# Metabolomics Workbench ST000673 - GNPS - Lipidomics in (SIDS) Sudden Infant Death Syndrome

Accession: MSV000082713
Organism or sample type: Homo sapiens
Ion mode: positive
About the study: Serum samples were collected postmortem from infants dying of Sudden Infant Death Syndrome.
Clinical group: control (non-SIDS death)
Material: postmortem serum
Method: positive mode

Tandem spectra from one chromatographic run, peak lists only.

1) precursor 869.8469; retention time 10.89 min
strong (>30%): 581.540 582.543 580.536
medium (5-30%): 579.534

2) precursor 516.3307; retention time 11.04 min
strong (>30%): 516.328
medium (5-30%): 102.129
weak (<5%): 499.351 101.110 60.088 88.116

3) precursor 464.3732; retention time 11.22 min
strong (>30%): 74.098 464.370
medium (5-30%): 429.373 446.381 102.131 447.119 88.111
weak (<5%): 343.014

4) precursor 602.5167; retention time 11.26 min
strong (>30%): 602.516 88.114
weak (<5%): 416.249 585.326 133.084

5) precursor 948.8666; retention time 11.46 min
strong (>30%): 948.871 649.590
medium (5-30%): 651.602 369.352 650.597
weak (<5%): 675.613

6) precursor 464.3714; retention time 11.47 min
strong (>30%): 464.372 74.098
medium (5-30%): 88.113 447.115
weak (<5%): 102.129 343.017 429.374

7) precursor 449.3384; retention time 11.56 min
strong (>30%): 449.337 59.063
medium (5-30%): 366.228 88.115
weak (<5%): 304.166 102.130 396.295 389.182 386.341 348.198 366.188

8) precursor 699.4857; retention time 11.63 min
strong (>30%): 699.491
medium (5-30%): 601.515 579.534 639.160
weak (<5%): 595.169 657.168

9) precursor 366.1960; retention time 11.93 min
strong (>30%): 279.093 88.113 366.199
medium (5-30%): 201.046
weak (<5%): 331.254

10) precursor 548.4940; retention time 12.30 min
strong (>30%): 475.414 419.351 149.060
medium (5-30%): 167.069 107.049 531.475
weak (<5%): 163.111

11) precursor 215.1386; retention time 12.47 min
strong (>30%): 113.951 154.977
medium (5-30%): 173.129 131.961 131.082 69.963 174.008 198.130 89.036 71.941
weak (<5%): 197.118 173.092

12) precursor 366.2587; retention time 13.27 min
strong (>30%): 279.093 88.113
medium (5-30%): 366.264 201.046 331.254
weak (<5%): 223.108

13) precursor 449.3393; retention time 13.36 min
strong (>30%): 449.342 59.064
weak (<5%): 88.114

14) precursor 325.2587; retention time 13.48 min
strong (>30%): 88.113
medium (5-30%): 264.988 238.155 208.168 223.107 242.186 308.262 283.171 181.058 224.176 266.186 196.144 224.114 127.085 139.014
weak (<5%): 84.082 180.175 196.102

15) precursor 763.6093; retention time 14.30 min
strong (>30%): 763.602 616.177
medium (5-30%): 184.072
weak (<5%): 185.077

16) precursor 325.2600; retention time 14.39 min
strong (>30%): 88.114
medium (5-30%): 208.169 238.154 264.986 223.109 242.185 224.106 308.259 283.169 226.180 180.174 84.082 265.159 127.088
weak (<5%): 266.187 308.167 196.145 242.137

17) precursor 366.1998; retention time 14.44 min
strong (>30%): 279.093 88.113 366.198
medium (5-30%): 201.045 331.249
weak (<5%): 223.106 349.262

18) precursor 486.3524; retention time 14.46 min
strong (>30%): 486.357 88.113
medium (5-30%): 399.243 102.130
weak (<5%): 469.409 269.109 426.322 414.831 132.138 469.333 451.402 423.390 385.344 424.861 399.216 116.141

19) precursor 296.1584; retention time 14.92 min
strong (>30%): 149.023 279.164
medium (5-30%): 166.010 184.018 205.087 240.082 254.148 88.113 88.077 209.165 195.112 279.226
weak (<5%): 87.048 84.081

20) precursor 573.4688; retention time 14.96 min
strong (>30%): 573.463
medium (5-30%): 59.064
weak (<5%): 371.228 513.182 384.325 372.233

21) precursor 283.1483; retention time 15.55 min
strong (>30%): 114.962 171.025 227.087
medium (5-30%): 196.145 102.970 88.113 223.108 162.989 96.950 265.178 223.044 127.087 163.023 241.158 224.135 198.169 222.985 182.085

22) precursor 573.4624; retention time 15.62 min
strong (>30%): 573.464
medium (5-30%): 59.063
weak (<5%): 513.165 88.114 529.850 513.235 511.893 183.195 470.904 453.173 414.264 372.242 371.243 182.170 556.410

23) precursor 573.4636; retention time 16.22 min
strong (>30%): 573.464
medium (5-30%): 59.063
weak (<5%): 455.221

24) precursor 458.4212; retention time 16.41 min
strong (>30%): 88.113 458.416
medium (5-30%): 132.138 441.266 441.323 315.183 102.130 423.333 424.244 441.286
weak (<5%): 371.208

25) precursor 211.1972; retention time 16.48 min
strong (>30%): 88.114
medium (5-30%): 169.106 149.060

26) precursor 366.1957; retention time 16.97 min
strong (>30%): 279.093 88.113
medium (5-30%): 366.198 201.046 223.108

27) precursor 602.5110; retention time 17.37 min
strong (>30%): 602.507 88.113
weak (<5%): 417.261 416.258

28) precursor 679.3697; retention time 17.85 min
strong (>30%): 679.361 619.188 619.165
medium (5-30%): 618.169 620.179 306.844 442.760
weak (<5%): 59.062 59.070

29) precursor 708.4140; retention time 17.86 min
strong (>30%): 708.413
medium (5-30%): 88.114 593.496 590.729 667.217 648.168
weak (<5%): 593.535 593.508 649.165 648.151 552.729 691.468

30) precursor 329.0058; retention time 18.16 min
strong (>30%): 98.985 329.005 174.992 252.998
medium (5-30%): 250.999 176.990 270.148 312.325 312.160 269.189 162.930
weak (<5%): 88.113

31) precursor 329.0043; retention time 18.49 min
strong (>30%): 329.005 98.985 252.998 174.992
medium (5-30%): 251.002 176.989 312.143 247.005 80.973 162.925 270.150 181.044 312.178 312.225 311.203
weak (<5%): 312.292 312.325
